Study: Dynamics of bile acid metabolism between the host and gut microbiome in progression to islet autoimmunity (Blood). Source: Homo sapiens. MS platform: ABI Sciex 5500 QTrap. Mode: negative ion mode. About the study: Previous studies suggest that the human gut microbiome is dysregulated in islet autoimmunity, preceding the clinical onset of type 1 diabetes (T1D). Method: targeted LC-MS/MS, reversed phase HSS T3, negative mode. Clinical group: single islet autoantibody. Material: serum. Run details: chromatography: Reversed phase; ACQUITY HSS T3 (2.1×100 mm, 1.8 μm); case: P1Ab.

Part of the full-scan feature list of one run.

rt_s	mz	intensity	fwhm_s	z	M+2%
205	106.904	4.1e1	6	-	-
213	106.904	5.4e1	3	-	-
220	106.902	4.8e1	4	-	-
223	106.903	5.0e1	3	-	-
249	106.902	4.0e1	6	-	-
264	106.901	5.4e1	23	-	-
264	106.904	4.0e1	22	-	-
274	106.905	3.9e1	7	-	-
297	80.002	6.3e1	11	-	-
301	80.003	1.5e2	4	-	-
309	80.002	6.3e1	6	-	-
321	74.007	3.6e1	5	-	-
324	106.907	7.3e1	5	-	-
328	80.003	5.1e1	4	-	-
328	106.900	4.9e1	14	-	-
332	80.002	5.9e1	9	-	-
333	106.901	3.8e1	9	-	-
337	106.907	2.4e1	10	-	-
340	80.003	7.6e1	7	-	-
349	106.900	6.1e1	4	-	-
352	74.007	2.4e1	21	-	-
353	80.004	6.4e1	8	-	-
357	74.007	2.4e1	21	-	-
371	80.002	7.1e1	5	-	-
388	331.200	3.9e1	10	-	-
395	80.004	7.5e1	13	-	-
395	74.010	2.0e1	10	-	-
415	74.012	6.8e1	5	-	-
417	74.011	5.7e1	6	-	-
418	74.010	1.0e2	3	-	-
436	74.012	3.8e1	6	-	-
446	80.005	8.7e1	5	-	-
453	74.003	1.2e2	5	-	-
456	387.201	7.8e2	2	-	-
456	80.005	1.4e2	5	-	-
471	74.003	9.0e1	5	-	-
480	80.005	5.8e1	4	-	-
493	123.100	8.9e1	12	-	-
504	371.200	8.7e1	6	-	-
516	123.100	1.6e2	6	-	-
